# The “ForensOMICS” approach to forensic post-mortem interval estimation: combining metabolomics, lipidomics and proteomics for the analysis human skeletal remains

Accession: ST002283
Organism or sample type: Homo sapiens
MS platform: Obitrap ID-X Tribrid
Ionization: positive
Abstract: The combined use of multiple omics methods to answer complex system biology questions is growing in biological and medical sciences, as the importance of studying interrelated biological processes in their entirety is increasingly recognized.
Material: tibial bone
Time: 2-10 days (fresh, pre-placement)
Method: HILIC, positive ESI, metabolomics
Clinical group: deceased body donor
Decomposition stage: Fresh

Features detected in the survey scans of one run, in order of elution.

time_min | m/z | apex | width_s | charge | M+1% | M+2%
7.53 | 629.9706 | 4.2e4 | 7 | - | - | -
7.53 | 611.3863 | 4.2e4 | 10 | 3 | 72 | -
7.53 | 540.4458 | 4.1e4 | 8 | - | - | -
7.54 | 173.4591 | 1.5e5 | 3 | - | - | -
7.55 | 274.1502 | 1.0e5 | 5 | - | - | -
7.56 | 173.4618 | 9.7e4 | 3 | - | - | -
7.57 | 200.1275 | 1.9e5 | 5 | - | - | -
7.57 | 202.1656 | 1.8e5 | 4 | - | - | -
7.57 | 758.3697 | 4.8e4 | 3 | 1 | 58 | -
7.58 | 735.2943 | 8.5e4 | 5 | 1 | 42 | -
7.61 | 164.1276 | 3.1e5 | 5 | - | - | -
7.63 | 509.3336 | 1.3e5 | 5 | 1 | 27 | -
7.64 | 152.0562 | 2.0e5 | 5 | - | - | -
7.64 | 140.0814 | 6.6e4 | 5 | - | - | -
7.64 | 508.9934 | 4.6e4 | 3 | - | - | -
7.64 | 703.3392 | 4.5e4 | 4 | - | - | -
7.64 | 866.0957 | 4.5e4 | 17 | - | - | -
7.66 | 553.7233 | 5.5e4 | 8 | - | - | -
7.67 | 115.0861 | 3.0e5 | 3 | - | - | -
7.67 | 185.1278 | 2.4e5 | 5 | - | - | -
7.67 | 284.2059 | 8.9e4 | 27 | - | - | -
7.67 | 284.1705 | 7.8e4 | 5 | - | - | -
7.67 | 308.8867 | 5.4e4 | 17 | - | - | -
7.67 | 176.1275 | 5.0e4 | 6 | - | - | -
7.67 | 651.4541 | 4.2e4 | 3 | - | - | -
7.69 | 306.8912 | 1.4e5 | 3 | - | - | -
7.70 | 173.4610 | 9.4e4 | 3 | - | - | -
7.70 | 129.1018 | 5.0e4 | 5 | - | - | -
7.71 | 406.1691 | 2.8e5 | 5 | 1 | 23 | -
7.71 | 371.2034 | 2.6e5 | 4 | 1 | 23 | -
7.71 | 429.2448 | 2.2e5 | 4 | 1 | 21 | -
7.71 | 335.1316 | 2.1e5 | 6 | 1 | 13 | -
7.71 | 358.2078 | 2.1e5 | 5 | 1 | 16 | -
7.71 | 256.1759 | 1.9e5 | 4 | - | - | -
7.71 | 367.1609 | 1.7e5 | 5 | - | - | -
7.71 | 902.1248 | 6.4e4 | 2 | - | - | -
7.71 | 651.4825 | 6.0e4 | 3 | - | - | -
7.71 | 296.1230 | 6.0e4 | 5 | - | - | -
7.71 | 315.2129 | 5.8e4 | 5 | - | - | -
7.71 | 498.2186 | 5.4e4 | 3 | - | - | -
7.71 | 607.4562 | 5.4e4 | 7 | - | - | -
7.71 | 567.6940 | 4.7e4 | 5 | - | - | -
7.72 | 442.2402 | 6.5e4 | 4 | - | - | -
7.73 | 603.1608 | 7.0e4 | 5 | 1 | 35 | -
7.74 | 595.3071 | 1.7e5 | 5 | 1 | 42 | -
7.74 | 594.2131 | 1.3e5 | 3 | 1 | 29 | -
7.74 | 173.4578 | 1.1e5 | 2 | - | - | -
7.74 | 651.9840 | 4.6e4 | 2 | - | - | -
7.75 | 235.1181 | 4.8e4 | 4 | - | - | -
7.76 | 297.1912 | 1.1e5 | 3 | - | - | -
7.76 | 210.1230 | 6.3e4 | 5 | - | - | -
7.77 | 328.1606 | 4.2e4 | 10 | - | - | -
7.79 | 141.9580 | 4.8e4 | 3 | - | - | -
7.79 | 570.3383 | 4.2e4 | 3 | - | - | -
7.79 | 126.0545 | 2.8e5 | 22 | - | - | -
7.82 | 131.1174 | 6.4e4 | 5 | - | - | -
7.82 | 304.1759 | 5.1e4 | 5 | - | - | -
7.83 | 430.2647 | 4.5e4 | 5 | - | - | -
7.84 | 220.1285 | 1.2e5 | 4 | - | - | -
7.84 | 288.1910 | 7.9e4 | 5 | - | - | -
7.85 | 526.3127 | 6.4e4 | 5 | - | - | -
7.87 | 230.1605 | 5.4e4 | 5 | - | - | -
7.87 | 345.1874 | 5.1e4 | 8 | - | - | -
7.89 | 188.1276 | 1.7e5 | 6 | - | - | -
7.89 | 240.1335 | 7.6e4 | 4 | - | - | -
7.89 | 200.1276 | 6.3e4 | 9 | - | - | -
7.90 | 230.1856 | 1.0e5 | 3 | - | - | -
7.90 | 313.1497 | 9.7e4 | 5 | - | - | -
7.91 | 400.1860 | 5.2e4 | 3 | - | - | -
7.94 | 173.4603 | 6.9e4 | 3 | - | - | -
7.95 | 230.0460 | 5.6e4 | 5 | - | - | -
7.96 | 717.0591 | 3.1e5 | 5 | 1 | 8 | 40
7.96 | 446.0530 | 3.0e5 | 5 | 1 | 11 | 63
7.96 | 709.0709 | 2.8e5 | 5 | 1 | 15 | -
7.96 | 342.0437 | 2.6e5 | 5 | - | - | -
7.96 | 444.0559 | 2.4e5 | 5 | 1 | 17 | -
7.96 | 391.0531 | 2.2e5 | 5 | - | - | -
7.96 | 393.0502 | 2.1e5 | 5 | - | - | -
7.96 | 553.0572 | 2.0e5 | 5 | - | - | -
7.96 | 552.0587 | 1.9e5 | 5 | - | - | -
7.96 | 179.0400 | 1.9e5 | 5 | - | - | -
7.96 | 499.0560 | 1.8e5 | 5 | 1 | 9 | 69
7.96 | 554.0557 | 1.7e5 | 5 | 1 | 50 | 36
7.96 | 497.0589 | 1.5e5 | 5 | 1 | 11 | -
7.96 | 551.0602 | 1.3e5 | 5 | - | - | -
7.96 | 289.0403 | 1.3e5 | 5 | - | - | -
7.96 | 872.0738 | 1.1e5 | 5 | - | - | -
7.96 | 389.0562 | 1.0e5 | 5 | - | - | -
7.96 | 395.0470 | 1.0e5 | 5 | - | - | -
7.96 | 442.0588 | 9.8e4 | 5 | - | - | -
7.96 | 550.0616 | 9.5e4 | 4 | - | - | -
7.96 | 707.0739 | 7.2e4 | 5 | - | - | -
7.96 | 605.0617 | 6.8e4 | 5 | 1 | 29 | 109
7.96 | 871.0752 | 6.8e4 | 5 | - | - | -
7.96 | 450.0471 | 6.5e4 | 5 | - | - | -
7.96 | 232.0431 | 6.2e4 | 5 | - | - | -
7.96 | 339.0477 | 6.2e4 | 5 | - | - | -
7.96 | 981.0758 | 6.2e4 | 4 | 1 | 62 | 57
7.96 | 181.0371 | 6.1e4 | 5 | - | - | -
7.96 | 364.5516 | 5.5e4 | 4 | - | - | -
7.96 | 495.0619 | 5.5e4 | 5 | - | - | -
7.96 | 366.5486 | 5.0e4 | 4 | - | - | -
7.96 | 419.5516 | 4.9e4 | 4 | - | - | -
7.96 | 418.5531 | 4.6e4 | 5 | - | - | -
7.97 | 177.0430 | 1.8e5 | 5 | - | - | -
7.97 | 874.0707 | 1.3e5 | 5 | 1 | 85 | 67
7.97 | 873.0719 | 1.2e5 | 5 | - | - | -
7.97 | 503.0500 | 5.9e4 | 5 | - | - | -
7.97 | 344.0407 | 5.6e4 | 5 | - | - | -
7.97 | 365.5500 | 5.6e4 | 5 | - | - | -
7.97 | 870.0764 | 5.1e4 | 4 | - | - | -
7.97 | 979.0788 | 4.5e4 | 5 | 1 | 93 | -
7.97 | 609.0559 | 4.5e4 | 5 | - | - | -
8.02 | 290.0016 | 4.5e4 | 5 | - | - | -
8.03 | 703.5060 | 2.7e5 | 6 | - | - | -
8.03 | 637.4669 | 2.6e5 | 6 | 2 | 89 | -
8.03 | 681.4927 | 2.5e5 | 6 | 2 | 79 | -
8.03 | 659.4799 | 2.3e5 | 6 | 1 | 30 | -
8.03 | 571.4276 | 2.3e5 | 5 | 1 | 21 | -
8.03 | 476.3058 | 2.0e5 | 5 | - | - | -
8.03 | 725.5191 | 1.8e5 | 6 | 2 | 96 | -
8.03 | 747.5322 | 1.8e5 | 6 | 2 | 65 | -
8.03 | 593.9425 | 1.6e5 | 5 | - | - | -
8.03 | 520.3318 | 1.5e5 | 5 | 1 | 17 | -
8.03 | 667.4774 | 1.3e5 | 6 | 2 | 90 | -
8.03 | 791.5582 | 1.3e5 | 5 | 2 | 72 | -
8.03 | 527.4016 | 1.2e5 | 5 | - | - | -
8.03 | 711.5034 | 1.2e5 | 6 | 2 | 97 | -
8.03 | 623.9528 | 1.1e5 | 5 | - | - | -
8.03 | 564.3576 | 1.1e5 | 6 | 1 | 29 | -
8.03 | 770.0468 | 1.0e5 | 6 | 2 | 71 | -
8.03 | 159.1123 | 9.8e4 | 4 | - | - | -
8.03 | 549.9163 | 9.7e4 | 7 | - | - | -
8.03 | 601.9398 | 8.8e4 | 5 | - | - | -
8.03 | 689.9921 | 7.9e4 | 6 | 2 | 63 | -
8.03 | 372.2592 | 7.8e4 | 2 | - | - | -
8.03 | 709.4437 | 7.8e4 | 4 | 2 | 52 | -
8.03 | 284.2060 | 7.6e4 | 2 | - | - | -
8.03 | 731.9582 | 7.6e4 | 2 | - | - | -
8.03 | 904.6902 | 7.4e4 | 5 | - | - | -
8.03 | 229.1541 | 7.1e4 | 5 | - | - | -
8.03 | 813.5713 | 7.0e4 | 5 | - | - | -
8.03 | 643.4049 | 6.9e4 | 5 | 2 | 54 | -
8.03 | 513.3859 | 6.8e4 | 6 | - | - | -
8.03 | 523.0001 | 6.8e4 | 5 | - | - | -
8.03 | 665.4177 | 6.8e4 | 6 | 1 | 27 | -
8.03 | 125.9859 | 6.7e4 | 6 | - | - | -
8.03 | 328.2322 | 6.6e4 | 3 | - | - | -
8.03 | 857.5970 | 6.4e4 | 4 | 1 | 52 | -
8.03 | 992.7431 | 6.3e4 | 3 | - | - | -
8.03 | 557.9137 | 6.2e4 | 6 | - | - | -
8.03 | 696.4361 | 6.2e4 | 6 | - | - | -
8.03 | 563.0670 | 6.0e4 | 4 | 3 | 70 | -
8.03 | 583.3226 | 5.9e4 | 5 | - | - | -
8.03 | 505.8901 | 5.8e4 | 5 | - | - | -
8.03 | 621.3917 | 5.6e4 | 6 | 2 | 69 | -
8.03 | 652.4102 | 5.6e4 | 6 | 1 | 38 | -
8.03 | 416.2851 | 5.6e4 | 2 | - | - | -
8.03 | 756.0308 | 5.5e4 | 6 | - | - | -
8.03 | 777.5423 | 5.5e4 | 5 | - | - | -
8.03 | 835.5844 | 5.5e4 | 6 | 2 | 98 | -
8.03 | 860.6644 | 5.4e4 | 6 | 1 | 31 | -
8.03 | 822.0703 | 5.2e4 | 3 | - | - | -
8.03 | 433.2830 | 5.2e4 | 4 | - | - | -
8.03 | 533.7169 | 5.1e4 | 4 | - | - | -
8.03 | 775.4825 | 4.9e4 | 6 | 2 | 107 | -
8.03 | 460.3110 | 4.8e4 | 3 | - | - | -
8.03 | 478.9740 | 4.7e4 | 3 | - | - | -
8.03 | 684.5608 | 4.6e4 | 4 | - | - | -
8.03 | 753.4700 | 4.6e4 | 5 | 2 | 60 | -
8.03 | 578.0775 | 4.5e4 | 3 | - | - | -
8.03 | 816.6384 | 4.5e4 | 5 | - | - | -
8.03 | 491.3732 | 4.5e4 | 7 | - | - | -
8.03 | 399.1983 | 4.5e4 | 3 | - | - | -
8.03 | 548.3920 | 4.5e4 | 5 | - | - | -
8.03 | 819.5096 | 4.4e4 | 2 | - | - | -
8.03 | 799.5556 | 4.3e4 | 5 | - | - | -
8.03 | 646.4677 | 4.1e4 | 5 | - | - | -
8.04 | 123.0549 | 7.8e4 | 4 | - | - | -
8.04 | 140.0814 | 7.4e4 | 5 | - | - | -
8.05 | 733.5166 | 8.3e4 | 6 | - | - | -
8.06 | 735.9838 | 4.9e4 | 5 | - | - | -
8.07 | 409.1830 | 1.7e5 | 14 | - | - | -
8.07 | 497.2349 | 1.6e5 | 15 | - | - | -
8.07 | 321.1301 | 1.1e5 | 13 | - | - | -
8.07 | 264.8438 | 1.1e5 | 2 | - | - | -
8.07 | 114.8925 | 1.0e5 | 4 | - | - | -
8.07 | 585.2871 | 9.7e4 | 5 | 1 | 33 | -
8.07 | 669.9445 | 8.3e4 | 5 | 2 | 71 | -
8.07 | 603.9053 | 6.9e4 | 12 | - | - | -
8.07 | 625.9181 | 6.6e4 | 5 | 1 | 31 | -
8.07 | 270.7889 | 5.6e4 | 2 | - | - | -
8.07 | 780.0096 | 5.5e4 | 3 | 2 | 97 | -
8.07 | 581.8918 | 5.3e4 | 13 | 2 | 75 | -
8.07 | 812.4871 | 5.1e4 | 12 | 2 | 65 | -
8.07 | 925.6200 | 4.9e4 | 12 | - | - | -
8.07 | 699.9547 | 4.9e4 | 13 | - | - | -
8.07 | 454.2127 | 4.5e4 | 2 | - | - | -
8.07 | 677.9416 | 4.5e4 | 8 | 2 | 60 | -
8.07 | 611.9029 | 4.3e4 | 4 | - | - | -
